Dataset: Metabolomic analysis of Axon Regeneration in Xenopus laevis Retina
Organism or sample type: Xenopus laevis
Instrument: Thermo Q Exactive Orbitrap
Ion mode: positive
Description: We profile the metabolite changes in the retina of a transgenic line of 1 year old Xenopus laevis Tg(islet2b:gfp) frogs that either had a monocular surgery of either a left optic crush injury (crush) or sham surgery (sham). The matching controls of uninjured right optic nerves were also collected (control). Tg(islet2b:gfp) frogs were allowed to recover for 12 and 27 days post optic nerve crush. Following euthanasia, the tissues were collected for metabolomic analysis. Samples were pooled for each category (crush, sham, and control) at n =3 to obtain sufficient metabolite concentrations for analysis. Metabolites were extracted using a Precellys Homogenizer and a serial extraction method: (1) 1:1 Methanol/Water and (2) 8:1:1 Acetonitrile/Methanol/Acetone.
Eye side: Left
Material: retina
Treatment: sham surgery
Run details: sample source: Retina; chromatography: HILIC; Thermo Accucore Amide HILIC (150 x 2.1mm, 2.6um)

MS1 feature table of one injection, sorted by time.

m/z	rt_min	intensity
151.1228	2.86	9.4e4
272.2941	2.86	9.3e4
129.1385	2.86	9.2e4
487.3594	2.86	9.0e4
174.1487	2.86	9.0e4
150.1275	2.86	8.8e4
289.1404	2.86	8.8e4
119.0854	2.86	8.6e4
449.2862	2.86	8.6e4
244.2266	2.86	8.6e4
256.2991	2.91	9.2e5
178.0719	2.91	7.4e5
273.1663	2.91	7.2e5
426.3564	2.91	6.7e5
182.1285	2.91	6.6e5
154.0719	2.91	6.5e5
391.1920	2.91	6.3e5
217.1041	2.91	5.8e5
324.1502	2.91	5.0e5
144.9818	2.91	5.0e5
346.3093	2.91	4.9e5
352.1813	2.91	4.5e5
296.2939	2.91	4.1e5
261.1301	2.91	4.1e5
389.1764	2.91	3.9e5
641.3642	2.91	3.4e5
239.2241	2.91	3.4e5
305.1561	2.91	3.3e5
597.3381	2.91	3.2e5
448.3408	2.91	2.9e5
365.1561	2.91	2.9e5
224.1751	2.91	2.9e5
527.3100	2.91	2.9e5
685.3905	2.91	2.7e5
312.2886	2.91	2.7e5
371.0911	2.91	2.6e5
553.3119	2.91	2.6e5
331.2080	2.91	2.6e5
321.1299	2.91	2.5e5
279.0831	2.91	2.5e5
348.3250	2.91	2.5e5
277.1040	2.91	2.4e5
349.1822	2.91	2.2e5
158.1536	2.91	2.2e5
387.0859	2.91	2.1e5
317.2143	2.91	2.1e5
409.1821	2.91	2.1e5
472.3408	2.91	2.1e5
509.2860	2.91	2.1e5
270.2783	2.91	2.1e5
453.2083	2.91	2.1e5
495.0891	2.91	2.0e5
313.1974	2.91	2.0e5
314.3043	2.91	2.0e5
337.2455	2.91	1.9e5
198.0972	2.91	1.9e5
121.0161	2.91	1.9e5
194.1283	2.91	1.8e5
230.1646	2.91	1.7e5
375.1609	2.91	1.7e5
729.4164	2.91	1.7e5
393.2082	2.91	1.7e5
537.3381	2.91	1.7e5
625.3903	2.91	1.6e5
497.2343	2.91	1.6e5
318.2783	2.91	1.6e5
493.3120	2.91	1.6e5
342.3356	2.91	1.5e5
181.1331	2.91	1.5e5
393.2848	2.91	1.5e5
280.2991	2.91	1.5e5
511.0841	2.91	1.4e5
172.1691	2.91	1.4e5
155.1442	2.91	1.4e5
421.3160	2.91	1.4e5
328.3200	2.91	1.3e5
414.3355	2.91	1.3e5
186.1848	2.91	1.3e5
115.1230	2.91	1.3e5
302.2835	2.91	1.3e5
284.2059	2.91	1.3e5
368.4240	2.91	1.3e5
197.1643	2.91	1.3e5
330.3146	2.91	1.3e5
228.2679	2.91	1.3e5
773.4430	2.91	1.3e5
318.2912	2.91	1.2e5
378.1969	2.91	1.2e5
443.3330	2.91	1.2e5
155.1176	2.91	1.2e5
375.1954	2.91	1.1e5
326.3772	2.91	1.1e5
254.2836	2.91	1.1e5
374.3405	2.91	1.1e5
541.2605	2.91	1.1e5
652.4095	2.91	1.1e5
233.0780	2.91	1.1e5
178.1222	2.91	1.1e5
336.2732	2.91	1.1e5
479.0942	2.91	1.1e5
342.1008	2.91	1.0e5
183.1067	2.91	1.0e5
547.3592	2.91	1.0e5
120.0808	2.91	1.0e5
503.3332	2.91	1.0e5
328.2319	2.91	1.0e5
468.3882	2.91	9.7e4
204.1399	2.91	9.5e4
278.5680	2.91	9.4e4
434.3113	2.91	9.3e4
817.4681	2.91	9.0e4
214.2160	2.91	8.7e4
316.3203	2.91	8.7e4
465.2601	2.91	8.5e4
263.0881	2.93	9.3e5
878.5668	2.93	7.9e5
576.4089	2.93	5.5e5
620.4350	2.93	5.3e5
834.5988	2.93	5.0e5
388.2529	2.93	4.7e5
532.3828	2.93	4.6e5
348.2093	2.93	4.4e5
664.4611	2.93	4.3e5
196.2055	2.93	4.0e5
432.2791	2.93	3.9e5
804.5516	2.93	3.9e5
344.2269	2.93	3.9e5
277.1132	2.93	3.8e5
300.2008	2.93	3.6e5
476.3052	2.93	3.6e5
488.3570	2.93	3.4e5
708.4873	2.93	3.2e5
200.0537	2.93	3.2e5
520.3314	2.93	2.7e5
182.1899	2.93	2.5e5
308.2422	2.93	2.5e5
832.5827	2.93	2.3e5
272.1848	2.93	2.2e5
564.3574	2.93	2.2e5
272.2575	2.93	2.1e5
256.1746	2.93	2.0e5
146.9800	2.93	2.0e5
752.5134	2.93	1.9e5
437.2345	2.93	1.8e5
240.1798	2.93	1.8e5
212.1487	2.93	1.8e5
608.3834	2.93	1.7e5
167.1175	2.93	1.7e5
447.2630	2.93	1.6e5
268.2110	2.93	1.6e5
228.2316	2.93	1.6e5
796.5397	2.93	1.6e5
167.0633	2.93	1.5e5
581.3644	2.93	1.5e5
482.4037	2.93	1.5e5
296.2423	2.93	1.5e5
195.1222	2.93	1.4e5
400.3409	2.93	1.4e5
526.4298	2.93	1.3e5
226.9508	2.93	1.3e5
444.3305	2.93	1.3e5
512.4144	2.93	1.2e5
405.0522	2.93	1.2e5
669.4165	2.93	1.1e5
696.4358	2.93	1.1e5
481.2606	2.93	1.1e5
570.4559	2.93	1.1e5
460.2679	2.93	1.1e5
326.2527	2.93	1.0e5
438.3776	2.93	1.0e5
454.3724	2.93	1.0e5
214.1813	2.93	9.9e4
428.3723	2.93	9.7e4
830.5674	2.93	9.6e4
585.2867	2.93	9.6e4
222.1694	2.93	9.4e4
183.1488	2.93	9.4e4
613.4041	2.93	9.3e4
132.0030	2.93	9.3e4
484.3829	2.93	9.1e4
250.2006	2.93	9.0e4
713.4425	2.93	9.0e4
906.5979	2.93	8.7e4
154.0971	2.93	8.6e4
740.4618	2.93	8.6e4
525.2870	2.93	8.6e4
394.3515	2.93	8.6e4
87.1002	2.98	1.5e5
97.0763	3.08	5.1e5
79.9902	3.10	8.3e5
282.3148	3.10	7.5e5
300.3253	3.10	5.8e5
256.2992	3.10	5.4e5
100.1124	3.10	3.3e5
95.0607	3.10	2.6e5
81.0452	3.10	1.8e5
553.3123	3.10	1.8e5
123.0791	3.10	1.6e5
85.0765	3.10	1.6e5
409.1824	3.10	1.5e5
